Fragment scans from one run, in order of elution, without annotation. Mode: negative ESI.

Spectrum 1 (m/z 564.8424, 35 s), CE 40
#mass,Int. %
53.2039,85
63.3006,79
65.6943,74
81.1963,75
113.0059,82
207.2498,95
558.0451,100

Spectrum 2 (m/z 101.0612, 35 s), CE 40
#mass,Int. %
68.9982,2
101.0611,100

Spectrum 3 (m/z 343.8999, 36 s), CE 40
#mass,Int. %
59.0139,21
75.0402,16
104.0614,17
106.9189,100
143.1467,16
208.0228,18
302.3020,23

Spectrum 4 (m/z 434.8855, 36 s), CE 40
#mass,Int. %
50.8452,43
68.3055,49
105.1439,59
108.6171,65
130.2917,48
302.2942,100

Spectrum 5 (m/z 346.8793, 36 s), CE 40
#mass,Int. %
101.1321,81
151.7257,69
169.9195,93
211.9297,100
308.4143,94

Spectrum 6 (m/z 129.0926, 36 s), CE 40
#mass,Int. %
57.0346,41
65.4322,50
68.0854,40
74.5299,43
91.8172,44
110.6269,38
113.5496,44
125.7070,48
129.0932,100

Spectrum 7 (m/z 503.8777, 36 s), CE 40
#mass,Int. %
60.0326,85
70.9917,87
93.8691,100
133.9527,95
149.0214,81
302.3086,100
327.9127,88

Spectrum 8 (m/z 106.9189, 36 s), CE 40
#mass,Int. %
75.6036,10
81.4205,11
89.9258,43
90.9237,31
104.2989,10
106.9189,100

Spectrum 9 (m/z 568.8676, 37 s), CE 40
#mass,Int. %
86.9345,38
151.1397,45
164.9411,41
302.2949,100
412.2495,48

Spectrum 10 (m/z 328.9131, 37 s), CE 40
#mass,Int. %
59.0139,48
184.8967,51
239.1011,49
245.8435,47
320.9638,48
328.9120,100

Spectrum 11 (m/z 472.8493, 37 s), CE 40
#mass,Int. %
58.8502,42
66.7391,47
74.0395,52
260.4940,48
302.2639,51
302.2989,100
302.5626,45

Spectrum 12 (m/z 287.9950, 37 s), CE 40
#mass,Int. %
59.0140,100
88.3131,15
151.6799,15
200.7395,13
224.9767,16

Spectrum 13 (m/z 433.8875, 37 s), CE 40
#mass,Int. %
50.4234,84
53.0963,95
54.1385,100
63.5278,74
72.7024,70
105.5330,74
261.5844,77
262.2647,84
397.1291,97

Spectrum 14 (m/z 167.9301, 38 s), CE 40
#mass,Int. %
51.1458,42
58.2023,53
85.9530,51
164.5656,55
167.9289,100

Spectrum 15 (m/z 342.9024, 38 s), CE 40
#mass,Int. %
59.0142,77
98.1118,68
242.2383,79
302.2746,100
302.3090,90

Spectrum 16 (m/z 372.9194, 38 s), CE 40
#mass,Int. %
59.0141,100
61.9885,13
141.1808,6
194.1870,6
194.9641,6
235.9745,10
236.9728,22
237.9773,8
257.7610,6
330.9136,7

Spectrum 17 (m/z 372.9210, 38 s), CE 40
#mass,Int. %
59.0141,100
60.0174,6
61.9884,7
101.1362,8
126.0190,7
134.9399,7
147.1661,6
173.8803,7
193.9640,13
194.9634,9
233.0983,6
235.9746,12
236.9726,20
330.9126,6

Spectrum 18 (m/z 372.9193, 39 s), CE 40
#mass,Int. %
59.0140,100
60.0170,9
61.9884,13
101.9159,7
193.9641,14
234.9758,9
235.9741,8
236.9734,19
277.0967,6
330.9107,9
351.7934,6

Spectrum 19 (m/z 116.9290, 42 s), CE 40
#mass,Int. %
99.9262,35
116.9289,100

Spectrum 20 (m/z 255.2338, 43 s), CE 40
#mass,Int. %
88.0459,1
255.2338,100

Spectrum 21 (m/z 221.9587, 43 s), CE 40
#mass,Int. %
59.0140,100
79.0288,7
97.9681,7
177.9682,55

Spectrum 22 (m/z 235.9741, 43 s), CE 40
#mass,Int. %
59.0140,100
191.9847,8
235.9741,5

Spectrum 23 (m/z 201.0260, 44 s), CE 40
#mass,Int. %
59.0141,100
158.8936,11
159.8939,9
201.0265,15

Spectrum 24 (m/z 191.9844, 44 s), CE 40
#mass,Int. %
59.0141,100
107.9266,8

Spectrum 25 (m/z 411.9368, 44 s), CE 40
#mass,Int. %
59.0140,100
93.9260,9
99.9255,12
118.0608,9
180.1242,9
234.9766,19
235.9737,67
302.2769,14

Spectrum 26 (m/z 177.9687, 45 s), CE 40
#mass,Int. %
59.0140,100

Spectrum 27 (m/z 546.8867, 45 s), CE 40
#mass,Int. %
54.0119,84
62.8536,97
79.7984,79
135.5195,100
135.5324,99
398.9490,92

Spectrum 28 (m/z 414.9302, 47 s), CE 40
#mass,Int. %
50.1126,73
59.0139,86
68.4409,67
71.2401,70
171.2974,100
192.1283,75
237.4971,91
362.0512,77

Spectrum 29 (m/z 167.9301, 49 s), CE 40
#mass,Int. %
50.1979,86
56.1591,88
94.9798,100
103.9817,93
145.9677,90

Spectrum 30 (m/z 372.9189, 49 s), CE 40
#mass,Int. %
59.0141,100
60.0172,12
115.9212,11
117.0720,12
182.8180,13
193.9629,11
228.0716,14
231.1970,13
302.3100,15
355.4077,10
363.6782,11

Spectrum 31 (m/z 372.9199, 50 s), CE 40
#mass,Int. %
59.0140,100
236.9721,13
256.8862,14
264.8268,11

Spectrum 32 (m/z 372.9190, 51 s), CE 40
#mass,Int. %
59.0141,100
60.0170,14
61.9889,12
81.0550,11
236.9733,20

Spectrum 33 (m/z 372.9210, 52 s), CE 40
#mass,Int. %
59.0141,100
94.0032,13
161.0447,14
193.9644,17
213.9545,15
236.9720,24
307.7363,13

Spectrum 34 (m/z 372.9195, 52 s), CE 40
#mass,Int. %
59.0140,100
60.9073,11
83.9161,12
153.0710,12
177.8334,13
202.9626,12
235.9740,12
236.9756,23
248.0836,12
330.9159,13

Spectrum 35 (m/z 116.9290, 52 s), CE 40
#mass,Int. %
99.9262,34
100.9260,2
116.9289,100

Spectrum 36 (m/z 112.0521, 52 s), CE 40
#mass,Int. %
62.6600,2
75.7791,2
112.0520,100

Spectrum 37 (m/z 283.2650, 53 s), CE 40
#mass,Int. %
283.1691,1
283.2650,100
283.3372,1

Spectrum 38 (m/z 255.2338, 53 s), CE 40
#mass,Int. %
255.1525,1
255.2339,100
255.2973,1

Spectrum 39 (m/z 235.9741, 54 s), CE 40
#mass,Int. %
59.0140,100
191.9846,8
235.9742,5

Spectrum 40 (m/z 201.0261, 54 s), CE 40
#mass,Int. %
59.0140,100
157.0359,6
158.8937,7
159.8944,6
201.0269,15

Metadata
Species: Mus musculus
Mass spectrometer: Thermo Q Exactive HF hybrid Orbitrap
Material: anterior cingulate cortex
Strain: C57 (wild-type control for Shank3b)
Genotype: wild type
Sample: chromatography: Reversed phase; Thermo Hypersil GOLD aQ (100 x 2.1mm,1.9um); treatment: WT; sample source: Anterior Cingulate Cortex
Data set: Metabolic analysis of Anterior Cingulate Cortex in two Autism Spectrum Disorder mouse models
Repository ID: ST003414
